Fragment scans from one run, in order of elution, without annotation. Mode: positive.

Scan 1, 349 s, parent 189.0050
87.0078;7% 89.0072;17% 98.0125;43% 101.9969;26% 107.0179;7% 111.0021;100% 120.0075;40% 124.9993;5% 132.0074;5% 133.0173;8% 134.0049;17% 143.0106;14% 144.0071;6% 144.9973;7% 156.9971;18% 158.9964;9% 161.0124;11% 162.9915;9% 165.0222;4% 166.0027;6% 177.0071;25% 184.9755;4%

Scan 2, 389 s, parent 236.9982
103.0132;24% 115.9641;14% 131.0078;4% 132.9873;100% 133.9747;7% 147.0030;13% 177.0551;17% 192.0656;18% 213.9229;7% 236.9982;28%

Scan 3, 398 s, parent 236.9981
103.0130;24% 115.9640;18% 120.0810;18% 132.9872;100% 133.9750;13% 145.0285;8% 147.0031;11% 149.0602;6% 166.0862;9% 177.0547;24% 192.0660;14% 201.9230;9% 203.9385;12% 213.9229;27% 236.9981;34%

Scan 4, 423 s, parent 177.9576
91.0543;52% 119.0492;100% 150.0551;13% 154.9419;9% 172.9531;58%

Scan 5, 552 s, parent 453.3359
81.0700;37% 84.0809;17% 91.0541;17% 93.0699;29% 95.0855;62% 105.0699;42% 107.0855;50% 109.1012;37% 119.0856;68% 121.1012;51% 123.1169;18% 131.0853;22% 133.1011;51% 135.1167;27% 145.1012;53% 147.1168;29% 159.1169;51% 161.1325;29% 163.1479;19% 173.1323;25% 175.1482;30% 177.0547;19% 177.1636;28% 187.1482;59% 189.1636;66% 191.1428;22% 191.1793;18% 201.1636;91% 203.1792;27% 205.1591;23% 213.1639;36% 215.1794;31% 219.1744;53% 235.1686;18% 407.3311;65% 453.3328;100%

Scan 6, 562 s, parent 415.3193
79.0544;13% 81.0700;31% 91.0541;14% 93.0699;19% 95.0855;22% 105.0699;27% 107.0855;31% 109.1012;29% 119.0855;20% 121.1012;31% 125.0960;24% 131.0856;29% 133.1011;27% 135.1169;14% 139.1116;14% 145.1012;26% 147.1168;29% 149.0962;18% 157.1012;20% 159.1171;33% 161.1325;79% 162.1362;16% 163.1117;21% 173.1325;18% 213.1640;37% 215.1796;100% 253.1950;15% 255.2105;33% 256.2142;17% 271.2052;23% 273.2208;48% 274.2244;44% 317.2473;12% 386.3137;25% 397.3093;34% 398.3440;26%

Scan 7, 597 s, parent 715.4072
90.9476;4% 229.0522;12% 245.0470;33% 257.0834;8% 267.0675;100% 271.0623;4% 285.0779;43% 308.0938;5% 349.1463;29% 367.1567;31% 385.1674;44%

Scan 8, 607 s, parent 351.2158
79.0544;18% 81.0700;28% 83.0857;8% 85.0651;7% 91.0542;13% 93.0699;26% 95.0855;19% 97.1012;12% 105.0699;12% 107.0856;18% 109.0647;15% 109.1012;16% 111.0804;7% 119.0855;11% 121.0647;10% 121.1012;8% 123.0805;12% 125.0961;15% 131.0857;7% 133.1013;8% 135.0803;16% 137.0597;19% 137.0961;8% 147.1173;6% 149.0597;10% 149.0964;8% 151.0751;9% 153.0910;7% 259.1689;14% 269.1526;7% 277.1822;7% 277.2146;8% 287.1638;22% 305.1749;15% 333.2054;15% 351.2140;100%

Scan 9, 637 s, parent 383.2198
81.0699;8% 199.0639;7% 211.0277;9% 213.0804;6% 214.0508;9% 217.0742;10% 225.0440;6% 225.0796;9% 229.0749;64% 231.0901;8% 239.0943;6% 240.1950;7% 243.0897;8% 247.0852;29% 251.0949;10% 253.1102;9% 255.0897;10% 265.1109;29% 268.0999;14% 269.1058;25% 283.1213;100% 286.1088;7% 287.1155;8% 301.1308;17% 315.1621;6% 317.1772;10% 333.1738;41% 335.1890;25% 351.1845;52% 353.1997;6% 365.1997;8% 369.1929;8%

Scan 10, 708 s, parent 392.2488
81.0700;1% 97.0646;1% 149.0234;3% 150.0266;1% 197.0121;1% 227.0590;1% 229.0743;1% 239.0591;1% 257.0692;4% 258.0772;4% 276.0881;1% 333.1731;2% 351.1840;11% 369.1949;19% 387.2050;1% 392.2489;100%

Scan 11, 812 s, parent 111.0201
87.0041;8% 88.0043;100% 97.0095;61%

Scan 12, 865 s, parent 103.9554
86.0603;13% 86.0965;100% 87.0441;57%

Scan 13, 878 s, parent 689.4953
345.2407;3% 367.2458;5% 459.2165;15% 460.2231;11% 528.7044;3% 561.2911;4% 588.2742;4% 620.2970;23% 629.3553;23% 630.3515;3% 689.4958;100%

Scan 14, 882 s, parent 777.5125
334.9752;4% 363.2523;26% 391.2817;18% 749.7391;4% 777.5113;100%

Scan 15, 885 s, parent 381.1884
86.0969;6% 115.0139;5% 123.0414;7% 167.9273;6% 179.1047;10% 193.0828;6% 204.9026;4% 209.0780;28% 210.8497;5% 212.7696;5% 223.0946;20% 237.1090;6% 251.0901;5% 267.1201;7% 293.1374;6% 293.1712;6% 307.1164;8% 307.1516;6% 323.1458;7% 381.1897;100%

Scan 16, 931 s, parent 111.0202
87.0041;5% 88.0043;100% 97.0095;59%

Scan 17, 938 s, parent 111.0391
87.0041;7% 88.0043;100% 97.0095;64%

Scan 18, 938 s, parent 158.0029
78.9972;9% 97.0076;73% 106.9919;32% 112.1120;5% 125.0025;100%

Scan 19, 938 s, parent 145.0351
97.0076;17% 99.0440;12% 100.0756;4% 121.9661;41% 122.0192;100%

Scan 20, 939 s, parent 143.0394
78.9972;6% 79.0180;27% 88.0232;20% 97.0076;42% 102.0134;6% 120.0236;100%

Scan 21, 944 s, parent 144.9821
97.0076;17% 99.0440;14% 121.9662;28% 122.0192;100%

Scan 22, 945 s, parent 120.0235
78.9307;6% 78.9972;12% 97.0076;100% 102.0129;6% 102.0913;28% 120.0236;94%

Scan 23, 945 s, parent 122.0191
70.0129;14% 78.9972;6% 79.0180;91% 80.9314;9% 88.0232;53% 97.0076;40% 98.9418;5% 99.0031;4% 116.9659;5% 122.0192;100%

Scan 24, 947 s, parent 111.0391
79.0180;5% 87.0041;7% 88.0043;100% 97.0095;58%

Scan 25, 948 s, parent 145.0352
71.0495;4% 97.0076;18% 99.0441;15% 121.9662;25% 122.0192;100%

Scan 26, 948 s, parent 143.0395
78.9972;6% 79.0180;8% 88.0232;5% 97.0076;44% 102.0130;5% 120.0236;100%

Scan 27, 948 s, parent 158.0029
78.9972;8% 97.0077;69% 106.9920;31% 112.0758;4% 112.1121;5% 125.0026;100%

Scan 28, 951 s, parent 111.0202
79.0181;4% 83.0493;5% 87.0041;8% 88.0043;100% 97.0096;64%

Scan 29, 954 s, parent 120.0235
78.9307;4% 78.9972;12% 97.0076;100% 102.0130;5% 102.0914;14% 120.0236;94%

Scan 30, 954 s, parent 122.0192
70.0128;3% 78.9972;4% 79.0180;21% 80.9314;5% 88.0232;16% 97.0076;37% 98.9419;3% 99.0032;3% 104.0085;2% 105.0700;2% 116.9662;6% 120.0238;2% 122.0192;100%

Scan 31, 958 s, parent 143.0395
71.9521;6% 78.9972;6% 97.0076;42% 101.9499;17% 102.0129;6% 119.9605;16% 120.0236;100% 137.9710;44%

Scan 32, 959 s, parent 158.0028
78.9972;9% 97.0076;67% 106.9919;31% 112.0758;6% 112.1121;4% 125.0025;100% 128.9507;6% 146.9613;7%

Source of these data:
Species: Solanum lycopersicum
Mass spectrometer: Q Exactive
Method: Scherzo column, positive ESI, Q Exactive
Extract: methanol-water (1:1)
Material: Roots
Study: Tomato Endophyte Positive Mode
